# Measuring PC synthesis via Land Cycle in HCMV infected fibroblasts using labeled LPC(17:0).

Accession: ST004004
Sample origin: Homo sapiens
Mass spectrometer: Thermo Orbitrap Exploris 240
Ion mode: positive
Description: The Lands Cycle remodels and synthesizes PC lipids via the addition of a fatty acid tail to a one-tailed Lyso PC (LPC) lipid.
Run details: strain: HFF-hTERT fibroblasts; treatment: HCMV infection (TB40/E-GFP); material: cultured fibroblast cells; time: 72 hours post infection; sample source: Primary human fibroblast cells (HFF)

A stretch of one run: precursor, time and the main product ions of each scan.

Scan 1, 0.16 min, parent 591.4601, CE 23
73.7850 <9>, 80.8057 <10>, 84.4016 <10>, 85.3953 <9>, 86.8569 <9>, 89.8427 <10>, 90.4938 <8>, 124.5299 <9>, 138.2792 <9>, 145.3443 <9>, 295.1066 <13>, 591.4597 <100>

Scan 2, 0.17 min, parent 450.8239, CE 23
87.0705 <69>, 120.9788 <61>, 130.9256 <57>, 142.1389 <63>, 202.0657 <100>

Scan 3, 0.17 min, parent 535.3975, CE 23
190.7975 <12>, 221.0835 <11>, 281.0510 <22>, 296.8502 <12>, 299.0619 <98>, 415.0355 <34>, 503.1059 <36>, 535.3969 <100>

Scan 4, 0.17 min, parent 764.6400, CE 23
80.9480 <6>, 102.1278 <13>, 173.1739 <6>, 176.1207 <5>, 273.3239 <6>, 283.9215 <5>, 422.7749 <6>, 524.2964 <5>, 535.4993 <6>, 697.2155 <5>, 764.6382 <100>

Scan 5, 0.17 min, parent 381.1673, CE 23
50.0251 <13>, 59.0653 <14>, 342.2397 <16>, 344.4206 <15>, 381.1674 <100>

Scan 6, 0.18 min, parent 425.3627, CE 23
142.8166 <13>, 168.9610 <12>, 320.2059 <14>, 372.8837 <13>, 425.3625 <100>

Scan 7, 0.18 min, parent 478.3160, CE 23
91.1275 <78>, 102.8515 <74>, 159.8631 <89>, 177.9144 <100>, 190.1360 <92>, 234.9129 <83>, 326.9204 <83>

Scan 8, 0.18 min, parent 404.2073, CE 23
56.3997 <87>, 58.6222 <83>, 64.7038 <100>, 65.6705 <95>, 68.7330 <88>, 143.2245 <90>, 228.4805 <86>, 300.5247 <100>, 353.7719 <97>, 384.2233 <82>

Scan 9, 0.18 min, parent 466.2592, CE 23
50.1460 <88>, 52.6862 <96>, 78.5027 <92>, 99.5036 <100>, 128.4715 <92>, 154.0294 <96>, 163.7677 <90>, 167.4933 <97>, 177.6273 <85>, 204.7453 <89>, 234.3566 <86>, 323.8208 <98>, 427.4398 <86>

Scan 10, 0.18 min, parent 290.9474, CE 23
80.0709 <72>, 103.9600 <67>, 168.1494 <65>, 187.8567 <72>, 218.2212 <76>, 240.8064 <66>, 248.9008 <100>

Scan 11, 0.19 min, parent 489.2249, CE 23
74.9422 <13>, 160.1192 <16>, 331.8054 <17>, 369.8471 <14>, 461.1062 <15>, 468.1785 <15>, 483.1226 <15>, 489.2233 <100>

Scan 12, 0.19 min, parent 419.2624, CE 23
81.9155 <84>, 150.9771 <88>, 353.3769 <84>, 393.3742 <100>

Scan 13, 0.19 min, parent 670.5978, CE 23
71.4065 <78>, 77.4393 <100>, 85.5798 <90>, 101.2466 <85>, 114.3240 <83>, 114.3295 <93>, 121.5290 <83>, 135.1469 <90>, 161.6092 <89>, 235.3959 <84>, 387.4233 <83>, 609.6359 <91>

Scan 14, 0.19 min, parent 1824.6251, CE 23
281.4312 <83>, 494.7990 <89>, 599.7087 <82>, 649.8156 <85>, 761.8135 <96>, 1519.2329 <100>, 1754.1661 <86>

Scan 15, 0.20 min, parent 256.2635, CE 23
143.8274 <1>, 256.2633 <100>

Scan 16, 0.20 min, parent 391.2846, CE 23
121.0516 <100>, 124.9313 <71>, 197.0231 <79>, 316.6580 <88>

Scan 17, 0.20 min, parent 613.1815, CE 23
76.9915 <17>, 91.0039 <20>, 98.0935 <20>, 278.1632 <18>, 355.0699 <58>, 356.0720 <69>, 357.0665 <99>, 358.0675 <100>, 410.7249 <22>, 504.8187 <22>, 585.2096 <19>

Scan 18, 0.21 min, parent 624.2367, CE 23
175.9504 <13>, 221.0845 <47>, 239.0952 <69>, 257.1810 <16>, 270.7556 <14>, 295.1035 <100>, 369.1221 <56>, 399.9897 <12>, 400.0298 <14>

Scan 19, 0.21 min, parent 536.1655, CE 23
69.0652 <9>, 143.0500 <9>, 149.0452 <12>, 167.0559 <10>, 281.0512 <43>, 297.0825 <10>, 299.0619 <100>, 359.0279 <12>, 415.0362 <47>, 472.5388 <7>, 503.1072 <40>

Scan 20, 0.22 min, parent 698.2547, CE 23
137.1286 <26>, 221.0845 <56>, 225.0427 <33>, 239.0948 <100>, 295.1031 <96>, 299.0624 <38>, 313.1133 <41>, 369.1222 <87>

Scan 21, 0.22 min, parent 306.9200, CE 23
60.0389 <55>, 152.0012 <66>, 174.0088 <68>, 177.7996 <62>, 264.8717 <100>

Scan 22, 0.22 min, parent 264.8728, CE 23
238.7711 <48>, 242.7226 <45>, 254.2168 <56>, 263.0603 <53>, 264.8727 <100>

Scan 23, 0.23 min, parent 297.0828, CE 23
94.9498 <69>, 247.8440 <73>, 281.0508 <100>

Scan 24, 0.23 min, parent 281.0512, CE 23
117.1131 <39>, 179.8174 <34>, 184.8589 <34>, 281.0515 <100>

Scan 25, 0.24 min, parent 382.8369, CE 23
50.9971 <88>, 54.5891 <85>, 60.5738 <90>, 71.7717 <88>, 89.0797 <88>, 95.4802 <80>, 133.7641 <100>, 213.4097 <84>

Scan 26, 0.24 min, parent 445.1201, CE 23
53.0463 <28>, 155.9416 <29>, 242.7429 <30>, 265.0951 <26>, 350.2946 <30>, 359.0282 <100>, 429.0875 <62>

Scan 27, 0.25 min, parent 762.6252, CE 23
151.9346 <9>, 396.8754 <8>, 458.9148 <9>, 498.5187 <8>, 549.4012 <8>, 659.7651 <8>, 762.6245 <100>

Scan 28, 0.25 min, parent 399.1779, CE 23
85.2027 <87>, 91.2480 <77>, 99.6584 <76>, 174.6627 <88>, 178.9929 <100>, 295.1383 <83>, 297.3022 <78>

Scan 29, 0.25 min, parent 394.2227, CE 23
142.9164 <47>, 148.8699 <43>, 209.1172 <100>, 368.1562 <55>, 374.9413 <51>, 379.1167 <46>

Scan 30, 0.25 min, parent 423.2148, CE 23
54.6787 <16>, 59.2453 <17>, 62.0767 <21>, 62.3800 <18>, 62.6750 <18>, 62.7911 <18>, 72.7886 <22>, 85.7243 <19>, 106.7887 <18>, 117.7680 <25>, 196.5185 <17>, 198.7146 <22>, 316.2176 <18>, 423.2146 <100>

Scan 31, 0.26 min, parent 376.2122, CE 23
77.9784 <54>, 116.8742 <52>, 117.0710 <51>, 125.9526 <54>, 137.1054 <57>, 209.1178 <100>

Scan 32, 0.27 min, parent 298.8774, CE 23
86.0935 <81>, 108.0644 <81>, 193.7985 <100>, 268.9067 <81>

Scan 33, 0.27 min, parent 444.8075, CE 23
50.9032 <19>, 89.0335 <21>, 120.1078 <27>, 142.0548 <25>, 160.9280 <23>, 305.9518 <21>, 341.0178 <26>, 359.0282 <100>, 371.8412 <23>, 429.0843 <24>

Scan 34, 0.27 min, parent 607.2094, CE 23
72.0959 <44>, 221.0834 <51>, 239.0941 <56>, 288.9117 <42>, 299.0613 <58>, 373.0791 <42>, 395.7579 <47>, 411.3548 <40>, 551.3277 <100>

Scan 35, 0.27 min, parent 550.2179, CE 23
64.0229 <89>, 92.9586 <95>, 172.9595 <100>, 315.2744 <86>, 349.9128 <85>, 428.3571 <85>

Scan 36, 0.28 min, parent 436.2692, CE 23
97.0180 <100>, 98.9241 <95>, 140.8918 <82>, 254.7766 <85>

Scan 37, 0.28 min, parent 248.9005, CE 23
85.9364 <49>, 204.8730 <100>, 230.8901 <86>, 248.9000 <86>

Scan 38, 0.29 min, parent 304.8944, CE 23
87.0520 <63>, 90.0056 <55>, 90.9766 <100>, 126.0819 <54>, 135.9352 <59>, 166.9493 <76>, 214.1678 <57>

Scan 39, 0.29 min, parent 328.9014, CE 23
56.4061 <94>, 81.6534 <96>, 85.9151 <100>, 102.7442 <88>, 110.3110 <77>, 111.5772 <83>

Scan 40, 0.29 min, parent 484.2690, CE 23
82.0288 <79>, 104.1071 <85>, 114.8517 <97>, 156.8757 <92>, 158.0349 <78>, 223.8627 <83>, 243.8728 <79>, 264.7503 <88>, 388.1283 <87>, 455.9660 <100>, 464.7361 <87>
